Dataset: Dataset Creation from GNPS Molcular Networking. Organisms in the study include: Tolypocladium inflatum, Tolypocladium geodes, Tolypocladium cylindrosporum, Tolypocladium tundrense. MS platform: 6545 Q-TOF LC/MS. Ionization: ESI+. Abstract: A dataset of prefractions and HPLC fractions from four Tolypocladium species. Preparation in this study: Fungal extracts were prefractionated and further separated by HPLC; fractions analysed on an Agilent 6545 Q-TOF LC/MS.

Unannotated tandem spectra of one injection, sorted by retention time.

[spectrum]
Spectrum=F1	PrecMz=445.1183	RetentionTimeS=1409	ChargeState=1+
Product m/z	rel. int. (%)
73.0461	100
341.0160	72
429.0869	35
229.1879	29
343.0137	23
149.0594	23
147.0623	23
375.2545	22
119.0863	22
148.0633	21
371.1664	20
195.1710	20
344.0087	16
223.0880	14
223.1195	14
342.0227	13
324.9867	12
430.0880	11
149.0239	10
190.1659	7
218.0664	7
74.0459	7
85.0863	4

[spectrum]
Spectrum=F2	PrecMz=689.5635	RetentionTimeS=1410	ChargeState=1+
Product m/z	rel. int. (%)
689.5606	100
635.2162	39
415.3153	32
533.3826	31
540.0558	26
210.1192	25
674.5859	23
501.3412	19
578.3479	18
435.3165	17
86.0601	12
672.5806	11
427.2982	10
434.9466	8
463.3018	7
397.3750	6

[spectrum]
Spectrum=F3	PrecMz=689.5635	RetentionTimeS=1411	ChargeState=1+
Product m/z	rel. int. (%)
689.5666	100
57.0705	58
435.3730	50
153.0515	36
395.2721	25
377.2970	21
349.2684	19
674.6516	17
546.5001	17
393.2640	16
367.2337	16
549.1917	11
460.3666	10
595.5563	7
195.0950	6
405.2203	6
334.3419	3

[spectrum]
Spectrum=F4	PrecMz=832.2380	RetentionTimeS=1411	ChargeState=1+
Product m/z	rel. int. (%)
355.0702	100
832.2326	78
281.0477	50
357.0628	47
356.0705	44
798.5749	36
429.0882	35
295.2240	33
326.9701	26
221.0890	25
503.1064	21
282.0484	21
281.2530	19
817.2216	16
87.0445	14
815.2066	14
430.0880	13
605.4429	10
563.5090	10
605.5479	8
233.1913	7
814.4853	5
678.3382	5

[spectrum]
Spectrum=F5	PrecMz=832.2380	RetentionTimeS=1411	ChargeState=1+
Product m/z	rel. int. (%)
355.0683	100
281.0495	74
282.0536	27
356.0671	25
208.0301	25
380.1765	22
357.0644	22
175.1313	20
475.9982	18
282.9930	17
296.1010	15
147.0644	15
207.0309	14
298.2196	14
417.0294	13
343.0119	12
481.3659	11
201.0910	11
73.0460	11
221.0849	11
229.1038	10
341.0229	10
266.9968	9
283.0509	6
97.1028	6
326.9615	5
428.2882	5
736.6405	5
342.0543	4
815.6627	2

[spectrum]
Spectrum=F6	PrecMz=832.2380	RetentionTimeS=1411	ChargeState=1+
Product m/z	rel. int. (%)
73.0469	100
281.0524	57
147.0633	46
266.9961	30
188.1401	20
355.0678	19
282.0476	18
111.1164	17
222.0869	15
74.0454	14
283.0572	13
326.9670	12
451.2259	9
813.7188	8
221.0802	8
149.0603	8
342.0168	7
470.8495	7
208.0293	7
148.0643	6
343.0135	6
341.0132	5
416.0434	3
325.3221	2
173.0679	2

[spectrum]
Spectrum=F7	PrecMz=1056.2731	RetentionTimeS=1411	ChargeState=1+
Product m/z	rel. int. (%)
371.1003	100
445.1186	45
355.0695	31
372.1018	28
373.0990	27
446.1237	21
429.0853	16
447.1199	14
237.0793	13
1056.2733	13
281.0476	11
356.0714	9
357.0631	8
519.1329	7
297.0774	7
520.1338	5
431.0779	4
505.0974	4
595.1666	4
928.8994	4
711.1021	4
445.2230	4
341.0138	4
430.0881	4
307.0423	3
727.1442	3
376.1571	3
449.1055	2
577.3970	2
299.0563	2
299.0744	2
223.0645	2
597.1350	2
577.1205	2
522.1456	2

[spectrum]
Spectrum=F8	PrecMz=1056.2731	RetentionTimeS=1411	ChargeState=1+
Product m/z	rel. int. (%)
355.0694	100
429.0872	41
371.0997	39
372.0994	29
356.0704	26
357.0656	25
223.0613	22
266.9974	20
341.0182	19
281.0503	16
430.0858	15
282.0490	14
431.0941	14
73.0460	13
342.0179	12
237.0768	10
147.0642	10
358.0735	8
297.0814	7
503.1000	7
343.0131	7
415.0370	6
373.0934	6
238.0776	6
445.1214	5
417.0280	5
446.1230	5
352.3113	5
432.0831	5
224.0635	5
344.0065	4
222.0814	3
233.0610	3
311.0989	2
689.4840	2
372.1383	2

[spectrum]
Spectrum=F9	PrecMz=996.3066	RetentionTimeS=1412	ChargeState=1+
Product m/z	rel. int. (%)
356.0680	100
355.0715	75
341.0160	56
371.1006	49
429.0870	49
149.0418	32
221.0845	32
266.9966	27
281.0529	26
357.0646	24
446.1201	23
223.0795	21
282.0521	19
415.0514	18
436.3647	18
251.0935	18
342.0161	17
447.1147	16
369.0803	16
430.0814	15
431.0872	15
283.0504	15
214.1142	13
59.0501	12
105.0689	12
293.1351	12
193.1581	11
432.0869	11
372.1018	11
680.9385	10
253.0399	9
343.0159	8
240.0764	7
121.1025	6
237.0759	6
358.0814	6

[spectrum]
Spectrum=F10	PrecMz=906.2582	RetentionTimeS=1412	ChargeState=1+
Product m/z	rel. int. (%)
906.2564	100
355.0675	84
429.0874	74
356.0672	68
430.0865	49
371.0991	39
431.0912	33
445.1152	28
221.0840	24
642.1501	22
237.0763	21
281.0486	20
529.4380	17
223.0776	17
222.0842	16
357.0755	16
503.1137	15
356.1521	14
603.5208	14
282.0492	14
889.2394	12
617.4987	12
341.0154	12
429.0368	12
295.1017	12
400.9784	11
283.0521	10
563.0714	10
627.4529	10
447.1192	9
606.4948	9
504.0971	8
632.5631	8
855.7289	8
89.0583	7
756.9151	7

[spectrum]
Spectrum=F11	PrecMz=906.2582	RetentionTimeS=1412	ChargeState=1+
Product m/z	rel. int. (%)
221.0826	100
355.0664	94
73.0459	92
281.0486	88
341.0180	80
429.0877	47
282.0510	44
342.0158	43
222.0836	40
151.1453	27
237.0773	26
344.0144	24
415.0326	23
207.0338	22
371.0926	17
358.0618	17
505.1035	17
445.0768	16
603.5320	15
277.2133	15
326.9616	14
175.1317	14
605.5540	13
266.9993	13
327.9680	12
357.0581	12
664.5358	11
372.1108	11
121.0986	10
209.0278	9
476.0059	9
324.9816	9
356.0760	8
610.4512	8
343.0179	8
604.5284	7

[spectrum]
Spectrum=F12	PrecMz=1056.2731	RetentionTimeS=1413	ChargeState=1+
Product m/z	rel. int. (%)
371.1004	100
445.1168	46
372.1008	40
355.0690	33
446.1196	22
429.0876	22
373.1018	17
281.0483	16
1056.2810	14
237.0774	14
430.0896	10
356.0690	8
519.1350	7
503.1055	7
238.0789	6
392.2262	6
447.1165	6
357.0722	6
222.0876	5
504.1045	5
298.0769	5
655.1209	5
520.1324	4
578.1221	4
341.0151	4
358.0625	4
668.1634	4
521.1321	3
277.1102	3
431.0790	3
221.0837	3
223.0621	2
594.1664	2
1037.6210	2
297.0825	2
641.0942	2

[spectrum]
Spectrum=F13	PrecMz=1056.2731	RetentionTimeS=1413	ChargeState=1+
Product m/z	rel. int. (%)
355.0697	100
356.0692	45
281.0495	38
429.0859	38
341.0185	32
73.0469	28
371.1001	24
430.0871	21
372.0998	18
445.1194	16
431.0836	15
342.0165	14
223.0632	14
237.0786	14
282.0525	13
357.0721	11
446.1166	9
343.0127	9
266.9985	8
147.0625	8
267.9976	8
59.0488	7
149.0453	7
416.0316	5
238.0800	5
225.0633	5
373.0974	4
239.0761	4
221.0849	4
447.1099	3
489.0515	3
415.0357	3
268.9938	3
359.0651	2
344.0183	2
224.1906	2

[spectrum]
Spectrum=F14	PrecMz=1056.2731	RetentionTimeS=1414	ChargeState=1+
Product m/z	rel. int. (%)
73.0463	100
266.9984	68
355.0678	56
281.0505	53
341.0165	51
147.0643	43
207.0302	20
342.0177	17
267.9978	17
237.0797	15
148.0672	14
223.0658	13
326.9674	10
283.0507	9
356.0670	9
75.0432	9
208.0339	9
343.0087	9
268.9921	7
221.0797	7
358.0697	6
647.4766	5
357.0695	5
479.1830	5
400.9787	5
359.0580	4
224.0655	4
358.7392	4
207.0673	4
238.0760	4
327.9636	3
344.0195	3
310.1615	3
297.0796	3
339.0393	3
239.0755	3

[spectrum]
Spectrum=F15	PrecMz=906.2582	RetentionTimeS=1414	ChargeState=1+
Product m/z	rel. int. (%)
221.0841	100
341.0146	87
355.0700	79
281.0504	60
73.0477	54
342.0188	53
207.0333	46
429.0875	44
222.0865	40
356.0715	40
283.0515	37
430.0813	33
147.0664	29
369.1176	27
267.0022	25
282.0530	21
432.0848	19
281.0042	16
313.1000	16
358.0668	15
649.3423	15
59.0599	14
491.0554	13
283.2824	13
223.0825	13
148.0633	12
400.9835	12
416.0361	11
295.1033	10
238.1794	10
186.0247	10
223.0621	9
357.0758	9
603.5400	8
510.3539	8
430.9099	7

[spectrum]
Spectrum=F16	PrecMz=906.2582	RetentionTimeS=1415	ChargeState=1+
Product m/z	rel. int. (%)
429.0881	100
355.0715	98
906.2647	83
371.1003	47
430.0845	47
221.0838	46
356.0722	37
445.1193	36
281.0490	34
282.0528	26
431.0878	26
369.1202	20
607.5662	20
415.0380	19
758.0068	17
299.0781	17
295.1013	16
344.0113	15
372.1012	14
341.0136	11
447.1248	11
207.0297	11
357.0659	10
358.0753	10
447.0938	10
342.0152	9
651.1458	8
430.8810	8
430.3449	8
892.2341	7
889.2272	7
871.3049	6
579.1351	6
297.0765	6
865.9700	6
573.4865	6

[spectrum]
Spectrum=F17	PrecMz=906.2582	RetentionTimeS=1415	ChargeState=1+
Product m/z	rel. int. (%)
355.0684	100
429.0877	84
281.0500	76
341.0165	71
356.0675	53
73.0465	42
222.0838	35
221.0841	29
207.0329	28
342.0150	24
431.0833	21
430.0863	21
71.0866	19
147.0646	19
343.0145	15
295.1049	15
282.0493	13
357.0632	13
503.1063	13
326.9626	11
95.0845	10
605.5463	10
74.0441	10
432.0781	9
616.2567	9
416.0366	9
283.0447	9
148.0713	9
59.0497	8
753.0193	8
415.0345	7
223.0779	7
477.0003	7
371.0923	7
208.0328	6
117.0895	6

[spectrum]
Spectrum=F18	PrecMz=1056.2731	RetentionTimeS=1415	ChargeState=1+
Product m/z	rel. int. (%)
355.0692	100
341.0187	25
429.0857	25
281.0496	23
266.9995	19
357.0667	17
371.0999	17
356.0676	14
445.1205	11
237.0773	11
342.0179	11
73.0458	10
430.0893	10
431.0852	8
297.0840	8
223.0622	7
416.0298	7
358.0689	7
207.0322	6
119.0848	6
147.0651	6
506.1038	5
474.9997	5
267.9985	4
283.0466	4
372.1046	4
57.0339	4
417.0313	4
373.1015	3
446.1113	3
447.1106	3
460.9489	3
222.0832	3
299.0768	2

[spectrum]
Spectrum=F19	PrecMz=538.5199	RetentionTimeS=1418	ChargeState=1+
Product m/z	rel. int. (%)
282.2799	100
62.0578	52
300.2890	45
283.2820	32
318.2113	17
301.2929	17
255.2502	13
495.4030	9
538.5251	7
297.2552	7
350.1751	6
524.3478	5
272.2579	4
339.2334	3
282.9866	3
372.1911	3
506.1039	2

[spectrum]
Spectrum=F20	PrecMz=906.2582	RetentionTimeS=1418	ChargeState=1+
Product m/z	rel. int. (%)
429.0885	100
355.0700	55
906.2563	48
281.0501	31
430.0900	29
431.0865	20
221.0830	16
371.0987	15
282.0489	14
356.0658	11
444.1392	10
147.0654	8
295.1010	7
372.0980	7
503.1086	7
445.1203	7
415.0343	7
341.0183	6
357.0699	6
369.1212	6
652.1422	6
605.5463	5
493.3803	5
606.5470	5
446.1124	5
432.0880	5
651.1290	4
489.0493	4
599.4404	3
341.9788	3
573.4782	3
889.2156	3
534.4276	3
577.1205	3
578.1313	3
223.0829	3

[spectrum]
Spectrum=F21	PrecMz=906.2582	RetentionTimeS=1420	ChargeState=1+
Product m/z	rel. int. (%)
429.0871	100
355.0698	79
906.2549	66
356.0704	26
221.0837	23
430.0876	23
357.0659	18
371.0984	17
431.0851	16
281.0499	13
503.1052	12
222.0842	12
282.0484	9
147.0654	9
432.0854	9
505.1049	9
341.0157	8
283.0527	7
446.1189	6
73.0449	5
490.0509	5
372.1039	5
445.1201	4
370.1228	4
577.1287	4
891.2164	4
369.1211	3
415.0302	3
400.9857	3
356.7420	3
344.0056	3
207.0280	3
358.0641	3
370.1435	2
295.0998	2
890.2257	2

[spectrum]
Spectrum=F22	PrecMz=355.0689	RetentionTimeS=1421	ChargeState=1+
Product m/z	rel. int. (%)
73.0471	100
266.9985	71
74.0455	31
269.0035	27
355.0688	20
254.0744	17
151.0468	16
58.0273	15
314.0837	14
267.9994	12
336.2063	12
160.9889	9
338.2033	9
208.1146	8
250.9642	8
226.2539	7
322.0663	6
273.0500	5
339.0346	4
342.2095	4

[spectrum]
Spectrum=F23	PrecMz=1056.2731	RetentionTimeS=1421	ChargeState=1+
Product m/z	rel. int. (%)
355.0693	100
356.0682	48
73.0458	33
341.0163	29
371.0997	29
429.0883	25
237.0785	24
281.0508	23
266.9971	22
147.0635	19
357.0706	16
430.0883	16
224.0637	13
342.0175	13
446.1183	10
445.1146	10
431.0896	10
238.0803	9
267.9951	9
447.1208	8
74.0490	7
282.0513	7
223.0618	7
373.0961	6
207.0684	5
372.0970	5
505.1043	5
504.1059	5
117.0900	4
222.0815	4
345.0087	4
416.0367	3
415.0406	3
429.0148	3
565.0709	3
149.0462	2

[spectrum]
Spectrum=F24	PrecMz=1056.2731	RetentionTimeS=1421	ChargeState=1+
Product m/z	rel. int. (%)
73.0467	100
266.9980	65
281.0493	42
341.0163	36
355.0700	31
147.0658	26
237.0780	23
207.0317	21
267.9982	13
356.0686	12
282.0510	8
283.0457	7
238.0810	6
239.0757	6
343.0154	5
429.0859	5
342.0188	5
372.0996	4
473.3046	4
268.9940	4
401.9814	4
284.0507	3
462.4578	3
339.0412	3
281.2473	3
430.0906	3
148.0618	2
223.0619	2
474.4605	2
356.2971	2

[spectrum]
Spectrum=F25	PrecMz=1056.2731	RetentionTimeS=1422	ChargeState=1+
Product m/z	rel. int. (%)
355.0698	100
429.0882	64
341.0175	49
371.1011	45
237.0798	35
223.0630	32
73.0456	31
281.0490	30
282.0510	25
430.0878	22
297.0835	22
311.0939	21
357.0656	21
356.0702	20
445.1165	18
343.0139	15
239.0764	15
147.0622	12
372.1029	12
431.0779	12
342.0154	11
207.1399	7
222.0836	7
359.0690	6
596.4946	6
490.0507	6
207.0304	6
326.9660	5
449.1146	5
283.0463	5
226.0639	5
281.1315	5
417.0293	5
446.1190	5
267.0005	4
312.0971	4

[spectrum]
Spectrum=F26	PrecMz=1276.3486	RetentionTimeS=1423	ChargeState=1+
Product m/z	rel. int. (%)
147.0648	100
281.0504	86
221.0838	84
341.0154	81
355.0675	64
282.0530	45
223.0786	35
207.0316	35
356.0689	34
357.0666	30
109.0992	25
342.0162	22
400.9870	18
237.0779	18
149.0438	13
148.0662	12
266.9989	10
503.1001	10
224.0801	9
283.0491	9
655.5797	8
665.2515	8
898.8233	7
57.0338	7
491.0552	7
430.0952	7
431.0874	6
464.9487	5
415.0429	5
90.9738	5
295.1036	5
222.0771	5
416.0363	4
326.9739	4
853.6700	4
73.0489	3

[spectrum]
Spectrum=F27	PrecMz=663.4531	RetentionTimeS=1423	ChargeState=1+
Product m/z	rel. int. (%)
663.4586	100
495.2614	37
163.0637	32
277.2166	32
607.3846	29
649.4556	24
609.3918	21
439.2090	20
225.1430	18
338.3363	16
189.1310	15
221.0840	13
552.3226	8
281.0433	7
615.5579	5
499.3880	4
555.1241	4
175.1351	3

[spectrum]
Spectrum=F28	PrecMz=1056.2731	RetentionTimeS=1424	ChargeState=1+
Product m/z	rel. int. (%)
371.1007	100
372.0996	61
445.1179	32
446.1151	30
237.0777	27
355.0685	25
1056.2698	22
281.0507	17
447.1123	12
356.0712	12
297.0783	11
73.0460	10
225.0605	8
373.0971	8
519.1356	7
429.0841	6
430.0859	5
402.4509	5
595.1580	5
285.0422	4
521.1375	4
415.0374	4
535.1512	4
431.0809	4
505.1051	3
503.1023	3
597.1258	3
489.0438	3
417.0301	3
358.0615	3
520.1390	3
448.1242	2
293.2604	2
341.0156	2
374.1044	2

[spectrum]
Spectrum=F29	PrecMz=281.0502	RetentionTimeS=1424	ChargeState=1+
Product m/z	rel. int. (%)
281.0506	100
265.0182	48
73.0461	37
224.1179	25
266.0779	19
266.0170	18
183.1557	17
238.1096	12
196.1163	11
267.0141	9
266.1629	7
226.9978	6
58.0641	5
239.1457	4

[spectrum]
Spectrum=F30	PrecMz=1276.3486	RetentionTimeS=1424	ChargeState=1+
Product m/z	rel. int. (%)
281.0494	100
429.0867	90
1276.3553	72
503.1013	57
295.0984	56
201.1668	47
355.0699	43
356.0729	39
420.1645	34
1262.3322	33
221.0840	32
238.0739	29
372.0996	27
504.1120	24
430.0840	22
578.1301	22
986.8427	18
1245.2665	16
445.1206	16
1157.2148	14
947.2054	14
883.5541	13
147.0626	11
341.0149	7
535.1532	7

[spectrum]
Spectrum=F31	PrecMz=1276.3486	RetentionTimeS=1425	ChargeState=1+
Product m/z	rel. int. (%)
355.0683	100
221.0852	83
281.0504	80
222.0839	75
282.0490	49
429.0890	48
147.0642	44
207.0291	33
356.0723	31
490.0585	24
191.1019	22
503.1102	19
238.0829	18
69.0329	17
342.0122	17
369.1204	17
489.0527	14
192.1816	14
295.1093	14
359.0693	12
505.1037	11
371.1047	11
223.0828	10
356.0328	10
643.4583	9
1038.8486	9
358.0681	8
209.0282	8
284.0468	7
357.0732	7
884.7527	7
341.0225	6
504.1121	6
343.0149	6
415.0367	5
1006.7977	4

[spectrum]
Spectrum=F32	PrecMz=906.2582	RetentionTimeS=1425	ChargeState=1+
Product m/z	rel. int. (%)
429.0881	100
355.0693	77
906.2572	62
430.0891	45
281.0493	24
221.0836	24
356.0686	18
431.0842	18
295.1030	11
503.1069	10
371.1004	10
357.0689	9
341.0151	7
282.0489	5
432.0854	5
147.0641	5
369.1205	4
504.1038	3
651.1387	3
446.1122	3
577.1276	3
222.0841	3
415.0380	2
73.0465	2
578.1264	2
207.0316	2

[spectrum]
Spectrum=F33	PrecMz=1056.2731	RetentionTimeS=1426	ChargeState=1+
Product m/z	rel. int. (%)
371.1006	100
429.0874	52
355.0685	50
372.1013	47
445.1196	44
373.0970	37
237.0771	32
446.1145	30
281.0512	23
356.0673	23
430.0901	15
519.1324	15
1056.2686	15
416.0323	12
447.1106	10
415.0345	9
283.0450	8
298.0798	6
223.0634	6
73.0452	6
238.0836	6
595.1526	5
755.4074	5
520.1469	5
505.0980	5
876.1430	5
641.8806	5
374.1000	5
577.1276	4
1025.2085	4
341.0026	4
803.7574	4
221.0840	4
533.4584	4
503.1141	4
311.0937	3

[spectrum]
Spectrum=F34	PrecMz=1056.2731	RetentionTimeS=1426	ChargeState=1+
Product m/z	rel. int. (%)
355.0688	100
429.0876	46
281.0498	43
341.0172	39
357.0688	33
237.0774	31
73.0468	31
356.0702	30
266.9979	18
371.1029	17
342.0147	16
431.0847	9
329.9594	9
430.0862	9
115.0920	8
282.0568	8
298.0843	7
445.1173	7
117.0909	6
223.0590	5
224.0618	4
343.0135	4
74.0461	4
415.0332	4
373.0978	4
147.0665	4
372.0986	3
268.0157	3
505.1057	3
263.1322	3
432.0866	3
239.0720	2
238.0767	2
480.4286	2
611.2798	2
566.8868	2

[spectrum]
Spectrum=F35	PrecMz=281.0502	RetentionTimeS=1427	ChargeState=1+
Product m/z	rel. int. (%)
281.0493	100
265.0189	56
73.0474	28
135.0601	25
83.0855	24
134.0593	20
248.9833	18
225.1015	17
238.1077	15
114.0879	11
267.1638	11
267.0185	10
74.0456	9
251.0873	9
251.9854	7
72.0793	5
95.0828	4
264.0923	1

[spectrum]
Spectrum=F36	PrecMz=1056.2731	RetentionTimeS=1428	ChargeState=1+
Product m/z	rel. int. (%)
355.0691	100
429.0873	51
341.0166	47
356.0692	46
371.1020	43
281.0497	39
237.0770	39
431.0858	29
73.0473	28
297.0808	20
147.0670	19
372.1010	16
357.0686	14
238.0788	14
343.0143	12
445.1144	12
326.9623	12
342.0174	11
283.0474	9
415.0346	9
430.0883	8
266.9983	8
373.1038	7
239.0762	7
89.0404	7
358.0641	6
503.1008	5
359.0552	5
448.1193	5
608.9805	4
273.1485	4
267.0341	4
418.0304	4
579.5021	4
921.7430	3
505.1038	3

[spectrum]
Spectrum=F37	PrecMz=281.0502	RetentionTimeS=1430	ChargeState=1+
Product m/z	rel. int. (%)
73.0464	100
248.9871	44
192.9799	18
191.0013	11
58.0665	11
207.0296	11
202.9977	10
225.0989	8
81.0675	8
236.9722	8
189.0217	8
205.0160	8
56.0575	7
97.0764	6
247.0110	5
171.0986	5
72.0448	5
181.0753	4
176.9892	4
182.0984	4
246.9686	3
238.0775	3
208.0242	3
209.1192	3

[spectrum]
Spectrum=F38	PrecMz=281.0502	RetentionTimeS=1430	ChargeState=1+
Product m/z	rel. int. (%)
73.0472	100
155.0723	76
175.9743	65
162.9679	63
77.0361	34
179.0004	33
190.9971	30
224.0601	23
248.9831	23
192.9984	18
190.0611	17
79.0555	16
119.0328	16
118.0177	15
162.1014	15
170.0955	15
161.9514	14
154.0636	14
189.0183	14
176.9894	13
191.0151	13
74.0456	12
133.0149	10
178.1286	8
182.7877	6

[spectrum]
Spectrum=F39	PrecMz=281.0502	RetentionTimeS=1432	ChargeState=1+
Product m/z	rel. int. (%)
73.0462	100
248.9884	29
191.0008	23
185.0784	11
72.0820	10
206.0093	8
147.0920	7
163.1200	7
207.0316	7
100.1100	6
208.0245	6
84.0824	6
120.0798	6
194.0819	5
162.1028	5
107.0284	5
250.9829	5
209.1188	4
249.9854	4
128.0602	4
267.1006	3
196.1059	3
121.0719	3
199.0941	2

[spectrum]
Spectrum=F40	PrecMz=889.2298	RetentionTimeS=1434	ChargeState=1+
Product m/z	rel. int. (%)
355.0703	100
429.0861	93
430.0870	60
341.0169	34
431.0855	30
221.0802	28
281.0508	28
357.0665	21
356.0692	18
369.1215	14
283.0513	14
432.0819	13
223.0798	13
295.0992	11
371.1232	10
282.0462	9
59.0484	7
579.1309	6
503.1054	6
344.0123	6
482.3219	6
222.0878	5
578.1229	5
268.9967	4
326.9655	4
297.1066	3
416.0292	3
401.3055	3
342.9815	3
505.0460	3
873.7891	2
737.5076	2
580.1218	2
425.0330	2
